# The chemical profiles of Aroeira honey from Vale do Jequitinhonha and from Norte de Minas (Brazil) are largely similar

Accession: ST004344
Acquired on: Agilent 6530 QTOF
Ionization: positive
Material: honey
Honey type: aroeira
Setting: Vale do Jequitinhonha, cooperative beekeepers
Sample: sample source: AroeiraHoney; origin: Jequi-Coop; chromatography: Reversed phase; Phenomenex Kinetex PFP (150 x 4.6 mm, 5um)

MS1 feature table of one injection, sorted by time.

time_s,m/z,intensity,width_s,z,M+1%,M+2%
597,153.091,9.7e2,8,-,-,-
598,267.113,1.7e3,5,-,-,-
598,303.141,1.1e3,6,-,-,-
598,170.115,1.0e3,8,-,-,-
598,165.054,9.6e2,3,-,-,-
598,397.329,9.3e2,9,-,-,-
598,158.060,3.8e3,5,-,-,-
598,159.066,2.1e3,5,-,-,-
598,391.157,1.4e3,4,-,-,-
598,158.154,1.3e3,28,-,-,-
598,308.144,1.1e3,4,-,-,-
598,152.982,1.0e3,21,-,-,-
598,311.142,9.7e2,5,-,-,-
598,132.047,9.5e2,5,-,-,-
599,217.105,1.1e3,4,-,-,-
599,124.039,9.6e2,32,-,-,-
599,167.035,1.3e3,9,-,-,-
600,309.125,3.0e3,5,1,30,-
600,399.155,1.2e3,5,-,-,-
600,109.101,2.4e3,8,-,-,-
600,384.157,1.4e3,4,-,-,-
600,150.113,1.3e3,4,-,-,-
600,289.126,1.2e3,8,-,-,-
600,348.112,1.1e3,6,-,-,-
600,127.075,1.0e3,4,-,-,-
601,289.089,1.1e3,7,-,-,-
601,158.096,1.3e3,7,-,-,-
601,194.117,1.1e3,4,-,-,-
602,347.116,1.8e3,7,-,-,-
602,261.129,1.5e3,6,-,-,-
602,393.109,1.2e3,4,-,-,-
602,130.065,3.7e3,20,-,-,-
602,373.038,2.0e3,5,-,-,-
602,150.126,1.5e3,8,-,-,-
603,201.125,1.1e3,8,-,-,-
603,437.232,9.3e2,7,-,-,-
603,179.071,3.1e3,4,1,16,-
603,147.044,1.2e3,5,-,-,-
604,367.130,1.9e3,7,-,-,-
604,155.034,1.5e3,4,-,-,-
604,111.091,1.5e3,10,-,-,-
604,162.113,1.1e3,15,-,-,-
604,353.110,9.4e2,8,-,-,-
604,363.198,2.7e3,5,1,21,-
604,255.112,2.0e3,5,-,-,-
604,259.151,1.5e3,8,-,-,-
604,151.114,1.2e3,10,-,-,-
604,267.117,1.1e3,8,-,-,-
604,383.152,1.0e3,7,-,-,-
605,209.115,3.0e3,5,-,-,-
605,351.165,1.5e3,6,-,-,-
605,414.271,1.4e3,11,-,-,-
605,279.159,1.4e3,15,-,-,-
605,377.177,1.2e3,14,-,-,-
605,348.106,1.1e3,3,-,-,-
605,123.117,1.1e3,13,-,-,-
605,323.058,1.0e3,2,-,-,-
605,413.061,9.3e2,6,-,-,-
605,362.197,3.6e3,4,-,-,-
605,206.082,2.5e3,4,-,-,-
605,162.091,2.0e3,10,-,-,-
605,333.150,1.7e3,5,-,-,-
605,160.077,1.4e3,6,-,-,-
606,383.099,3.4e3,3,1,27,-
606,148.076,2.7e3,5,-,-,-
606,150.091,2.5e3,4,-,-,-
606,136.075,2.5e3,5,-,-,-
606,423.085,2.4e3,4,1,45,-
606,132.045,2.4e3,11,-,-,-
606,311.114,2.3e3,7,1,30,-
606,231.078,2.2e3,4,-,-,-
606,343.130,1.9e3,5,-,-,-
606,133.065,1.8e3,5,-,-,-
606,254.117,1.4e3,3,-,-,-
606,127.038,1.3e3,9,-,-,-
606,377.090,1.2e3,4,-,-,-
606,341.211,1.2e3,4,-,-,-
606,151.109,1.1e3,6,-,-,-
606,158.060,3.0e3,4,-,-,-
606,284.127,1.3e3,4,-,-,-
606,349.183,1.0e3,11,-,-,-
607,367.075,2.6e3,7,-,-,-
607,300.123,1.9e3,5,-,-,-
607,133.928,1.8e3,34,-,-,-
607,153.138,1.1e3,12,-,-,-
607,243.940,1.0e3,8,-,-,-
607,333.186,2.3e3,14,-,-,-
607,314.129,1.5e3,4,-,-,-
607,121.099,1.4e3,11,-,-,-
607,136.079,1.4e3,4,-,-,-
607,232.028,1.3e3,4,-,-,-
608,459.278,1.9e3,4,-,-,-
608,476.308,1.7e3,3,-,-,-
608,144.102,1.1e3,18,-,-,-
608,118.064,9.3e2,3,-,-,-
608,188.039,9.4e2,3,-,-,-
609,335.096,1.7e3,3,-,-,-
609,167.064,1.3e3,5,-,-,-
609,215.128,1.2e3,11,-,-,-
609,150.112,1.3e3,7,-,-,-
609,283.112,1.0e3,2,-,-,-
609,201.116,1.0e3,3,-,-,-
610,309.160,2.7e3,5,-,-,-
610,227.110,2.7e3,6,1,23,-
610,211.029,1.9e3,5,-,-,-
610,200.108,1.6e3,5,-,-,-
610,308.110,1.2e3,9,-,-,-
610,122.130,9.9e2,5,-,-,-
610,455.181,3.3e3,4,-,-,-
610,110.976,1.9e3,19,-,-,-
610,134.061,1.1e3,11,-,-,-
611,367.066,1.8e3,23,-,-,-
611,180.104,1.5e3,2,-,-,-
611,103.055,1.5e3,9,-,-,-
611,303.145,1.4e3,26,-,-,-
611,120.908,1.1e3,13,-,-,-
611,169.077,9.4e2,7,-,-,-
612,289.125,1.0e3,5,-,-,-
612,353.151,9.6e2,11,-,-,-
612,213.071,9.4e2,5,-,-,-
612,495.241,1.8e3,5,-,-,-
612,186.150,1.7e3,7,-,-,-
612,209.155,1.3e3,5,-,-,-
612,283.105,1.3e3,8,-,-,-
612,125.096,9.2e2,11,-,-,-
612,140.955,9.2e2,38,-,-,-
613,420.155,2.8e3,4,-,-,-
613,347.122,2.1e3,16,-,-,-
613,259.150,1.6e3,4,-,-,-
614,241.096,1.5e3,3,-,-,-
614,167.035,1.2e3,17,-,-,-
614,363.112,9.3e2,5,-,-,-
614,338.093,1.3e3,6,-,-,-
614,123.117,9.5e2,7,-,-,-
615,339.185,1.8e3,5,-,-,-
615,347.163,1.4e3,5,-,-,-
615,293.128,1.0e3,8,-,-,-
615,333.187,1.6e3,7,-,-,-
615,509.221,9.3e2,3,-,-,-
616,158.060,3.3e3,6,-,-,-
616,269.128,2.8e3,4,-,-,-
616,273.102,2.2e3,6,-,-,-
616,347.118,2.1e3,3,-,-,-
616,153.129,1.8e3,5,-,-,-
616,297.096,1.7e3,6,-,-,-
616,159.069,1.6e3,5,-,-,-
616,201.125,1.4e3,8,-,-,-
616,141.127,1.3e3,4,-,-,-
616,135.044,2.9e3,10,-,-,-
616,335.100,2.2e3,11,-,-,-
616,197.069,1.3e3,5,-,-,-
616,163.121,9.5e2,3,-,-,-
617,123.116,1.9e3,6,-,-,-
617,261.128,1.9e3,35,-,-,-
617,135.117,1.4e3,6,-,-,-
617,127.074,1.2e3,21,-,-,-
617,110.071,1.1e3,9,-,-,-
617,475.207,9.5e2,5,-,-,-
617,123.081,3.9e3,5,-,-,-
617,439.186,1.7e3,4,-,-,-
617,119.086,1.7e3,7,-,-,-
617,147.117,1.3e3,4,-,-,-
618,161.133,1.5e3,5,-,-,-
618,416.248,1.4e3,5,-,-,-
618,133.064,1.0e3,10,-,-,-
618,133.103,9.5e2,4,-,-,-
618,165.128,1.9e3,5,-,-,-
618,399.225,1.4e3,4,-,-,-
618,107.048,1.1e3,5,-,-,-
618,137.096,1.1e3,9,-,-,-
618,167.105,9.6e2,15,-,-,-
618,353.301,9.6e2,5,-,-,-
618,250.084,9.3e2,9,-,-,-
618,114.066,9.2e2,3,-,-,-
619,446.798,9.8e2,13,-,-,-
619,227.105,2.0e3,5,-,-,-
619,288.123,1.8e3,5,-,-,-
619,141.002,1.1e3,3,-,-,-
619,357.113,1.1e3,4,-,-,-
619,271.115,1.0e3,6,-,-,-
620,356.110,2.7e3,4,-,-,-
620,128.952,1.4e3,17,-,-,-
620,348.105,1.2e3,4,-,-,-
620,134.893,1.0e3,7,-,-,-
620,367.131,1.7e3,5,-,-,-
621,195.092,3.4e3,4,-,-,-
621,333.153,2.3e3,5,-,-,-
621,382.148,1.6e3,50,-,-,-
621,279.157,1.3e3,5,-,-,-
621,435.185,1.3e3,4,-,-,-
621,199.064,1.2e3,3,-,-,-
621,305.154,9.8e2,8,-,-,-
622,361.141,1.5e3,3,-,-,-
622,111.091,1.4e3,9,-,-,-
622,241.106,1.1e3,5,-,-,-
622,283.109,1.7e3,7,-,-,-
622,441.802,1.5e3,7,1,39,-
622,110.069,1.1e3,10,-,-,-
622,204.981,1.1e3,15,-,-,-
622,395.159,1.0e3,4,-,-,-
